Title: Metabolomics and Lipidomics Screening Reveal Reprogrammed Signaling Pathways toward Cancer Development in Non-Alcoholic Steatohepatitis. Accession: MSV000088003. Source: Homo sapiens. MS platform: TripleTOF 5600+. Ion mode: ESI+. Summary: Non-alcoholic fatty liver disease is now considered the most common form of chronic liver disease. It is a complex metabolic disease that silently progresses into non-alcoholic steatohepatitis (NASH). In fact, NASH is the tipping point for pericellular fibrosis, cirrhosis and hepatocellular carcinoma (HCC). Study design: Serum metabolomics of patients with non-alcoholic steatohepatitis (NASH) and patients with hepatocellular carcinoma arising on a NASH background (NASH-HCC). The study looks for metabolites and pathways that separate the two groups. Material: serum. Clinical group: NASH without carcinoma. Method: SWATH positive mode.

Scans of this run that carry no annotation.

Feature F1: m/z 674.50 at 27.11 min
341.0164 59
355.0665 63
429.0831 100
430.0880 47
431.0845 45
637.3959 55
651.3974 39
655.4296 68
657.2330 54
657.4528 84
658.4465 50
659.4178 46
663.4668 48
664.4769 56

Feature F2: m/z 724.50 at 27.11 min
112.8945 24
184.0726 80
264.8404 20
637.4003 17
701.3981 43
701.5580 100
702.5614 26
705.5078 40
707.5360 74
711.2811 23
717.3730 18
717.4243 19
719.5165 18
721.5716 32

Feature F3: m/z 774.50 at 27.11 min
184.0718 55
752.2487 9
758.2362 12
758.4209 9
758.5689 100
759.2257 12
759.5803 29
760.2057 13
760.5903 20
761.2181 17
761.5896 16
762.4816 10
766.5824 10
770.5667 10

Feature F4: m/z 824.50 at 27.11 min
790.5587 34
802.6669 45
806.5328 31
807.5804 35
808.5707 65
808.8571 26
810.6389 85
811.6419 76
813.5906 50
817.6445 32
820.5333 100
821.5470 40
822.5402 75
822.6663 35

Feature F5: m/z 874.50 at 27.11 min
848.6625 100
852.4445 85
860.5633 69
861.5810 48
862.6695 58
865.0914 48
865.5389 50
866.4876 48
867.2277 85
868.5289 61
869.0169 53
870.3580 53
870.9567 48
872.5925 90

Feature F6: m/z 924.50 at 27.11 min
901.1901 56
902.3798 71
904.5672 49
905.6257 51
907.0500 46
907.2576 71
908.9879 46
909.5585 100
912.5359 51
913.9191 56
916.0654 67
919.3295 46
921.9973 77
922.3869 83

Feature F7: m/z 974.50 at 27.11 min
932.9211 73
952.6356 81
953.0832 81
953.9304 74
955.1431 68
955.5942 68
958.4953 87
960.4719 68
961.5631 93
964.5935 69
965.3899 68
969.0981 75
970.0950 100
970.5524 78

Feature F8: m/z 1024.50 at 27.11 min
991.3228 68
1000.4219 74
1003.5921 72
1003.8642 100
1004.7604 80
1005.1732 77
1006.4418 71
1012.7573 75
1016.2748 72
1020.4748 78
1021.0593 72
1021.4005 92
1022.3937 81
1024.4866 98

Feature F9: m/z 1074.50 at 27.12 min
1048.2484 59
1048.4890 80
1052.0479 53
1055.3015 51
1057.3590 60
1057.6467 100
1057.8341 51
1058.7313 68
1064.3269 55
1064.4520 64
1065.3162 62
1065.6724 79
1067.6641 58
1072.1650 47

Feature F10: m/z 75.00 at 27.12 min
53.0408 8
56.0533 10
57.0475 7
57.0602 14
58.0317 4
58.0651 7
59.0609 100
60.0493 23
60.0801 14
61.0308 21
69.0453 60
70.0670 10
72.0819 27
73.0797 18

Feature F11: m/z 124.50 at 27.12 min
55.0552 7
58.0659 68
59.0725 21
65.0383 12
70.0665 10
72.0813 12
73.0645 8
77.0397 6
91.0548 5
100.1128 5
118.0877 100
119.0921 8
121.0316 8
122.0985 6

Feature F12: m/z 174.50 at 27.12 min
56.9414 24
84.9588 41
97.9681 18
107.0474 27
117.0644 20
118.0883 22
132.0822 25
135.0444 64
141.9561 47
149.0215 49
157.0927 25
160.0953 20
162.1110 100
167.1537 32

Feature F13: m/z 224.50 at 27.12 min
77.0387 54
79.0526 23
91.0537 66
93.0694 82
103.0530 20
119.0484 26
121.0642 30
145.0999 20
149.0221 82
150.0234 24
159.0630 40
165.0524 100
205.1563 51
220.1771 29

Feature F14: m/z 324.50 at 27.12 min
112.8959 74
149.0235 50
179.1196 51
193.1066 38
197.9285 100
199.1667 68
200.8658 34
258.8640 58
281.2424 83
301.1462 94
305.1362 41
311.0958 47
313.2646 68
317.1132 74

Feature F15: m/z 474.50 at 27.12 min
147.0626 45
207.0294 47
221.0830 34
281.0500 30
295.1046 35
341.0144 100
342.0173 48
343.0159 32
369.1214 39
429.0897 36
430.0839 28
445.1147 100
446.1143 30
447.1201 24

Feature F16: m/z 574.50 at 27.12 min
279.2339 38
403.3611 23
523.4484 22
533.4650 35
541.4584 21
551.4711 27
557.4561 50
559.4722 100
560.4759 47
561.4913 64
562.4880 33
563.4345 34
569.4243 23
570.4356 19

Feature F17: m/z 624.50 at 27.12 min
281.2491 31
355.0719 65
356.0747 22
357.0732 20
577.4830 34
579.4937 21
610.1838 75
611.1864 40
612.1806 29
615.4564 37
617.4681 71
618.4699 21
619.4915 100
620.4932 36

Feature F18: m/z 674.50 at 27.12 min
184.0726 51
341.0188 53
355.0709 45
429.0869 81
430.0875 43
653.3378 68
653.4144 72
654.4094 45
655.4291 100
656.4346 43
657.4417 97
661.5132 58
669.4172 54
674.4957 44

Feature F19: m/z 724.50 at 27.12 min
112.8954 35
184.0717 96
264.8463 31
679.4092 33
701.4008 42
701.5601 100
702.5770 40
703.5300 48
704.5580 63
709.4620 80
713.2211 38
713.5405 51
720.5717 29
722.4182 34

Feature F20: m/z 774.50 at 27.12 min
184.0744 51
757.5866 9
758.2269 28
758.5730 100
759.2399 23
759.4494 13
759.5878 55
760.2234 16
760.5822 29
761.2136 15
761.6046 11
766.5989 9
768.5272 9
771.4928 10

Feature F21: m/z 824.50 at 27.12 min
184.0743 52
761.4277 53
781.5776 51
784.5908 64
803.5950 62
804.5118 52
809.6013 78
810.6056 89
811.6735 76
814.3677 47
816.5938 47
820.5453 53
821.5396 47
822.5302 100

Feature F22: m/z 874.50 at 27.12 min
796.5293 79
845.5961 54
855.6857 84
856.5908 72
858.4365 60
859.6685 93
860.5051 100
861.6682 66
861.8865 60
865.7348 66
866.5344 66
868.5438 72
870.3661 48
872.3911 48

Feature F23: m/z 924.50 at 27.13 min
900.3750 60
901.3609 61
901.5174 60
903.5445 78
907.5809 100
908.2629 60
909.2532 60
910.5574 64
919.5487 64
921.5273 55
921.9866 91
922.4108 58
922.5323 85
922.7106 85

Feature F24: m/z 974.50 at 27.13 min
951.7578 84
953.9378 66
954.3934 66
956.4725 84
959.5975 59
959.9365 67
962.0085 61
962.4422 73
964.8270 100
965.7476 64
969.4482 56
970.5977 78
971.1118 73
971.6133 65

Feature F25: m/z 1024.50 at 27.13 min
998.4261 48
1002.4712 58
1003.1853 67
1003.9175 49
1006.4843 47
1008.4672 71
1009.6039 56
1010.2867 47
1016.0762 47
1017.2596 56
1019.8870 51
1020.3162 100
1021.6248 47
1022.3990 56

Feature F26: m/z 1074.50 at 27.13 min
1048.6593 73
1048.8230 68
1050.4735 87
1052.4120 69
1055.3389 76
1057.8411 100
1060.3434 68
1060.6783 87
1062.1707 82
1063.0137 74
1065.1078 72
1068.2722 69
1071.3000 80
1072.5004 80

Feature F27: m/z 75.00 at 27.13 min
53.0035 7
53.0367 7
55.0555 10
56.0501 6
57.0565 9
58.0709 5
59.0601 100
60.0449 16
60.0810 17
61.0348 5
61.0464 5
69.0449 65
70.0656 6
72.0807 29

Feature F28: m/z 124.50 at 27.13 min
55.0540 7
58.0656 69
59.0726 19
65.0396 11
70.0650 15
72.0803 19
79.0538 6
84.9584 7
107.0557 7
109.0751 13
111.0909 6
118.0850 100
121.0299 10
121.0923 6

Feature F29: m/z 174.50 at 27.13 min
56.9413 30
84.9578 38
91.0519 29
97.9674 40
98.9632 21
118.0836 21
119.0517 20
123.0842 26
135.0432 64
141.9563 49
149.0231 32
157.0929 33
162.1127 100
167.1536 38

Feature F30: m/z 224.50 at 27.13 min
77.0373 33
79.0534 41
91.0531 36
93.0684 72
119.0472 28
121.0642 39
129.0717 20
149.0219 66
159.0643 22
165.0538 100
177.0531 20
205.1563 68
220.1806 31
222.1110 34
